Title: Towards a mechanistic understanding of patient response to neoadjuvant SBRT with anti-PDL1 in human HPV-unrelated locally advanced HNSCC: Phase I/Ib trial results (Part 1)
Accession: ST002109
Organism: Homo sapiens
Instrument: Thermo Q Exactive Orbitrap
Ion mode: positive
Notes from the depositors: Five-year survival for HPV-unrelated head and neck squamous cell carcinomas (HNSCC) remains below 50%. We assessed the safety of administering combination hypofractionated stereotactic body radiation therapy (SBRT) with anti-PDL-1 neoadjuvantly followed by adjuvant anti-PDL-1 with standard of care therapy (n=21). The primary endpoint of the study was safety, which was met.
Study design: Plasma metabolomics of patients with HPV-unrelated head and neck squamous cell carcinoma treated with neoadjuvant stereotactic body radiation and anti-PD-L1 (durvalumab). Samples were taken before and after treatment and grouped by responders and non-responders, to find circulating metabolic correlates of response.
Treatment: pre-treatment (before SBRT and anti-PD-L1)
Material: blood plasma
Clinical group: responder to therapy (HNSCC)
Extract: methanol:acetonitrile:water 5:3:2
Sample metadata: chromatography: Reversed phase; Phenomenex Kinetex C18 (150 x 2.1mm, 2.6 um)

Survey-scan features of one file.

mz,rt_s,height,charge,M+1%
217.104,234,7.8e4,-,-
113.017,234,7.4e4,-,-
354.040,234,6.6e4,-,-
180.102,234,5.8e4,-,-
101.035,234,5.7e4,-,-
103.059,234,5.6e4,-,-
173.956,234,5.6e4,-,-
133.097,234,4.9e4,-,-
153.033,234,4.6e4,-,-
98.080,234,3.9e4,-,-
98.985,234,2.4e5,-,-
98.014,234,2.0e5,-,-
291.012,234,1.5e5,-,-
94.547,234,1.2e5,-,-
362.049,234,9.8e4,-,-
293.007,234,7.3e4,-,-
336.018,234,5.4e4,-,-
298.082,234,4.3e4,-,-
321.022,234,1.2e5,-,-
339.038,234,4.5e4,-,-
196.024,235,1.7e5,-,-
378.240,235,1.2e5,-,-
172.523,235,6.3e4,-,-
127.075,235,3.8e4,-,-
116.053,235,4.5e4,-,-
299.062,235,3.3e4,-,-
181.072,236,4.8e4,-,-
102.067,237,2.3e5,-,-
354.012,237,1.1e5,-,-
356.010,237,5.5e4,-,-
117.066,237,8.1e4,-,-
518.094,237,6.1e4,-,-
465.128,237,5.7e4,-,-
379.990,237,5.0e4,-,-
350.015,237,2.5e5,-,-
158.037,237,2.3e5,-,-
609.146,237,2.0e5,-,-
249.108,237,1.7e5,-,-
129.046,237,1.6e5,-,-
629.105,237,1.6e5,-,-
178.550,237,1.1e5,-,-
192.062,237,8.4e4,-,-
379.794,237,8.0e4,-,-
194.117,237,7.0e4,-,-
175.071,237,5.7e4,-,-
684.201,237,5.6e4,-,-
272.009,237,5.2e4,-,-
186.131,237,5.2e4,-,-
188.068,237,4.8e4,-,-
333.051,237,4.7e4,-,-
203.102,237,4.7e4,-,-
138.995,237,4.5e4,-,-
174.128,237,3.9e4,-,-
83.487,238,1.1e5,-,-
151.061,238,5.7e4,-,-
322.077,238,6.2e4,-,-
193.999,238,5.4e4,-,-
152.995,238,5.3e4,-,-
71.061,238,4.9e4,-,-
127.075,238,4.6e4,-,-
629.152,238,4.5e4,-,-
99.081,238,3.6e4,-,-
153.066,238,5.8e4,-,-
179.091,239,1.6e5,-,-
160.080,239,1.1e5,-,-
372.071,239,8.5e4,-,-
118.065,239,7.7e4,-,-
658.223,239,7.2e4,-,-
84.067,239,6.8e4,-,-
115.050,239,6.4e4,-,-
145.097,239,6.3e4,-,-
258.030,239,5.2e4,-,-
310.022,239,4.8e4,-,-
154.123,239,4.3e4,-,-
149.071,239,1.5e5,-,-
171.076,239,1.3e5,-,-
196.097,239,6.6e4,-,-
166.004,239,5.3e4,-,-
202.509,239,5.1e4,-,-
241.050,239,4.8e4,-,-
634.105,239,2.9e5,1,41
166.026,239,2.6e5,-,-
173.514,239,2.6e5,-,-
129.046,239,1.8e5,-,-
285.040,239,1.3e5,-,-
656.225,239,1.2e5,-,-
303.023,239,1.2e5,-,-
127.050,239,1.2e5,-,-
147.113,239,1.1e5,-,-
330.033,239,7.8e4,-,-
184.097,239,7.6e4,-,-
292.957,239,7.5e4,-,-
388.020,239,7.1e4,-,-
148.088,239,6.5e4,-,-
584.205,239,6.4e4,-,-
169.002,239,6.0e4,-,-
129.074,239,5.9e4,-,-
126.092,239,5.8e4,-,-
286.008,239,5.8e4,-,-
126.066,239,5.5e4,-,-
224.128,239,5.0e4,-,-
182.092,239,4.9e4,-,-
85.040,239,4.9e4,-,-
146.060,239,4.7e4,-,-
125.096,239,4.4e4,-,-
339.038,239,4.3e4,-,-
124.040,240,2.6e5,-,-
137.987,240,6.4e4,-,-
383.965,240,5.8e4,-,-
470.988,240,5.7e4,-,-
140.962,240,5.4e4,-,-
153.127,240,5.0e4,-,-
169.086,240,4.2e4,-,-
192.106,240,3.8e4,-,-
476.952,240,5.2e4,-,-
295.928,240,2.8e5,-,-
324.002,240,1.1e5,-,-
83.041,240,1.0e5,-,-
633.005,240,6.9e4,-,-
153.091,240,5.3e4,-,-
447.117,240,5.2e4,-,-
650.032,240,4.8e4,-,-
156.077,240,4.7e4,-,-
171.101,241,4.6e4,-,-
523.092,241,1.1e5,-,-
689.015,241,5.4e4,-,-
174.076,241,4.8e4,-,-
488.998,241,4.8e4,-,-
124.059,241,4.4e4,-,-
233.138,241,4.3e4,-,-
295.920,241,4.3e4,-,-
264.090,242,6.3e4,-,-
114.063,242,4.9e4,-,-
216.123,242,4.6e4,-,-
521.117,242,4.1e4,-,-
196.523,242,1.0e5,-,-
83.082,242,7.5e4,-,-
756.173,242,7.2e4,-,-
104.031,242,5.8e4,-,-
241.216,242,5.4e4,-,-
594.157,242,5.3e4,-,-
152.995,242,3.4e4,-,-
244.014,242,6.9e4,-,-
112.087,242,4.6e4,-,-
99.081,243,5.2e4,-,-
183.102,243,5.1e4,-,-
116.082,243,4.7e4,-,-
94.066,243,5.0e4,-,-
184.097,243,4.4e4,-,-
125.038,243,3.4e4,-,-
612.183,243,5.8e4,-,-
90.508,243,4.1e4,-,-
188.092,243,3.7e4,-,-
581.098,244,1.4e5,-,-
205.118,244,1.2e5,-,-
133.069,244,1.4e5,-,-
353.010,244,8.8e4,-,-
281.051,244,6.5e4,-,-
689.015,244,6.3e4,-,-
332.056,244,6.1e4,-,-
479.046,244,5.7e4,-,-
406.030,244,4.4e4,-,-
109.076,244,3.7e4,-,-
290.312,244,1.3e5,-,-
295.923,244,1.3e5,-,-
527.183,244,1.1e5,-,-
202.107,244,7.4e4,-,-
174.112,244,6.3e4,-,-
162.076,244,6.2e4,-,-
236.149,244,5.6e4,-,-
198.112,244,4.9e4,-,-
196.126,244,4.8e4,-,-
125.060,244,4.0e4,-,-
88.076,244,2.7e5,-,-
363.035,244,2.7e5,-,-
175.031,244,2.1e5,-,-
872.184,244,2.1e5,1,35
307.113,244,2.1e5,-,-
814.179,244,2.0e5,1,41
195.526,244,2.0e5,-,-
236.090,244,1.4e5,-,-
469.177,244,1.3e5,-,-
323.980,244,1.0e5,-,-
146.045,244,9.2e4,-,-
586.191,244,8.2e4,-,-
877.277,244,7.3e4,-,-
706.042,244,6.6e4,-,-
443.986,244,5.9e4,-,-
509.188,244,4.6e4,-,-
112.067,244,4.4e4,-,-
71.061,244,4.4e4,-,-
687.016,244,3.9e4,-,-
176.010,245,2.2e5,-,-
190.071,245,1.9e5,-,-
692.016,245,1.7e5,1,31
611.185,245,1.1e5,-,-
933.196,245,7.6e4,-,-
383.965,245,6.5e4,-,-
470.988,245,6.1e4,-,-
925.095,245,5.6e4,-,-
163.060,245,5.3e4,-,-
696.014,245,5.3e4,-,-
112.087,245,5.3e4,-,-
354.040,245,5.0e4,-,-
154.123,245,4.8e4,-,-
578.098,245,4.6e4,-,-
85.040,245,4.3e4,-,-
213.185,245,4.2e4,-,-
87.081,245,4.1e4,-,-
169.122,245,5.0e4,-,-
169.086,245,4.9e4,-,-
712.993,245,4.5e4,-,-
97.029,245,4.1e4,-,-
327.034,245,4.1e4,-,-
137.059,246,3.2e4,-,-
178.087,246,2.9e4,-,-
610.150,246,4.2e4,-,-
110.522,246,1.1e5,-,-
174.076,246,4.3e4,-,-
85.048,246,3.8e4,-,-
674.076,247,2.7e5,1,27
928.193,247,9.0e4,-,-
379.990,247,8.9e4,-,-
248.095,247,6.8e4,-,-
332.205,247,6.5e4,-,-
488.999,247,6.4e4,-,-
695.020,247,6.3e4,-,-
162.065,247,5.9e4,-,-
612.162,247,5.6e4,-,-
405.046,247,5.3e4,-,-
264.180,247,5.3e4,-,-
539.145,247,4.9e4,-,-
241.216,247,4.5e4,-,-
953.173,247,4.3e4,-,-
185.117,247,3.9e4,-,-
90.508,247,4.3e4,-,-
521.136,247,4.0e4,-,-
482.154,247,4.0e4,-,-
212.091,248,5.2e4,-,-
268.979,248,4.6e4,-,-
103.059,248,4.6e4,-,-
171.138,248,4.2e4,-,-
660.082,249,2.4e5,-,-
128.107,249,1.7e5,-,-
676.046,249,1.3e5,-,-
932.194,249,1.3e5,-,-
709.040,249,1.1e5,-,-
952.170,249,8.9e4,-,-
146.118,249,8.0e4,-,-
607.170,249,5.8e4,-,-
100.113,249,4.7e4,-,-
293.236,249,1.4e5,-,-
142.123,249,9.1e4,-,-
184.097,249,6.6e4,-,-
240.180,249,5.6e4,-,-
139.087,249,5.4e4,-,-
188.092,249,4.3e4,-,-
88.113,249,3.8e4,-,-
241.074,249,3.2e4,-,-
224.068,249,3.6e4,-,-
137.071,249,3.3e4,-,-
290.312,250,2.3e5,-,-
295.924,250,2.3e5,-,-
464.083,250,5.5e4,-,-
167.081,250,4.9e4,-,-
153.055,250,4.3e4,-,-
391.284,250,4.2e4,-,-
138.091,250,3.7e4,-,-
623.135,250,1.7e5,-,-
263.086,250,1.1e5,-,-
110.522,250,1.0e5,-,-
538.164,250,8.6e4,-,-
661.084,250,7.0e4,-,-
612.183,250,5.9e4,-,-
126.066,250,4.6e4,-,-
174.076,250,4.3e4,-,-
138.066,250,4.3e4,-,-
115.070,250,4.2e4,-,-
242.982,250,3.7e4,-,-
317.084,250,2.0e5,-,-
643.103,250,1.3e5,-,-
258.030,250,7.7e4,-,-
332.048,250,6.6e4,-,-
509.188,250,5.6e4,-,-
151.075,250,5.4e4,-,-
110.072,250,5.2e4,-,-
129.074,250,5.1e4,-,-
365.996,250,4.6e4,-,-
662.057,250,4.0e4,-,-
195.102,250,3.7e4,-,-
190.107,250,3.5e4,-,-
85.085,251,5.2e4,-,-
112.087,251,4.6e4,-,-
584.205,251,4.4e4,-,-
157.061,251,4.1e4,-,-
153.127,251,3.6e4,-,-
110.522,251,1.0e5,-,-
292.965,251,8.8e4,-,-
333.051,251,5.3e4,-,-
174.112,251,4.3e4,-,-
152.995,252,5.6e4,-,-
213.983,252,3.5e4,-,-
118.032,252,3.5e4,-,-
281.247,252,3.2e4,-,-
111.522,253,4.2e4,-,-
268.979,253,3.4e4,-,-
250.037,253,2.4e4,-,-
140.082,253,4.2e4,-,-
182.058,253,4.2e4,-,-
115.964,253,4.1e4,-,-
148.097,253,4.0e4,-,-
658.223,253,3.9e4,-,-
124.059,253,3.7e4,-,-
99.081,253,3.6e4,-,-
196.126,254,4.4e4,-,-
264.090,254,4.3e4,-,-
539.145,254,3.5e4,-,-
292.957,254,8.7e4,-,-
173.514,254,5.5e4,-,-
429.088,254,4.1e4,-,-
130.159,254,4.0e4,-,-
131.070,254,3.7e4,-,-
222.112,254,3.4e4,-,-
182.117,254,3.4e4,-,-
183.101,254,3.3e4,-,-
630.107,254,3.2e4,-,-
138.091,255,6.1e4,-,-
178.086,255,4.6e4,-,-
321.023,255,4.4e4,-,-
101.035,255,4.3e4,-,-
87.081,255,4.1e4,-,-
198.992,255,4.0e4,-,-
166.050,255,3.9e4,-,-
354.012,255,3.9e4,-,-
138.066,255,3.3e4,-,-
154.123,255,4.6e4,-,-
90.508,255,3.6e4,-,-
224.128,255,3.5e4,-,-
594.157,255,5.1e4,-,-
130.123,255,4.5e4,-,-
109.076,255,4.3e4,-,-
128.082,255,4.2e4,-,-
71.050,255,4.1e4,-,-
216.123,256,5.0e4,-,-
150.091,256,3.7e4,-,-
290.303,257,1.0e5,-,-
295.932,257,9.2e4,-,-
110.522,257,6.1e4,-,-
132.068,257,4.7e4,-,-
290.311,257,1.3e5,-,-
295.923,257,1.2e5,-,-
105.111,257,4.8e4,-,-
257.074,257,1.5e5,-,-
292.962,257,1.1e5,-,-
111.519,257,7.9e4,-,-
293.237,257,7.7e4,-,-
332.206,257,5.5e4,-,-
482.154,257,4.7e4,-,-
203.066,257,3.9e4,-,-
121.101,257,3.9e4,-,-
115.087,257,3.6e4,-,-
125.530,257,3.3e4,-,-
150.027,257,3.2e4,-,-
186.112,257,3.2e4,-,-
583.207,258,1.0e5,-,-
324.002,258,6.0e4,-,-
443.986,258,5.3e4,-,-
612.183,258,5.0e4,-,-
300.024,258,3.9e4,-,-
269.247,258,3.3e4,-,-
658.223,258,5.0e4,-,-
99.081,258,3.9e4,-,-
141.983,258,3.3e4,-,-
133.050,258,3.1e4,-,-
254.102,259,3.3e4,-,-
629.152,259,6.1e4,-,-
131.070,259,4.0e4,-,-
224.067,260,4.8e4,-,-
128.082,260,3.5e4,-,-
521.117,260,3.5e4,-,-
167.081,260,3.4e4,-,-
165.091,260,3.5e4,-,-
98.014,261,5.9e4,-,-
268.979,261,4.4e4,-,-
510.186,261,4.4e4,-,-
197.153,261,3.6e4,-,-
581.098,261,3.6e4,-,-
242.982,261,3.6e4,-,-
153.055,261,3.3e4,-,-
166.050,262,2.7e4,-,-
149.060,263,3.3e4,-,-
208.097,263,3.1e4,-,-
186.112,263,2.8e4,-,-
333.051,264,4.5e4,-,-
207.033,264,4.0e4,-,-
332.206,264,3.9e4,-,-
242.982,264,3.8e4,-,-
235.133,264,3.8e4,-,-
210.112,264,3.5e4,-,-
94.066,264,3.3e4,-,-
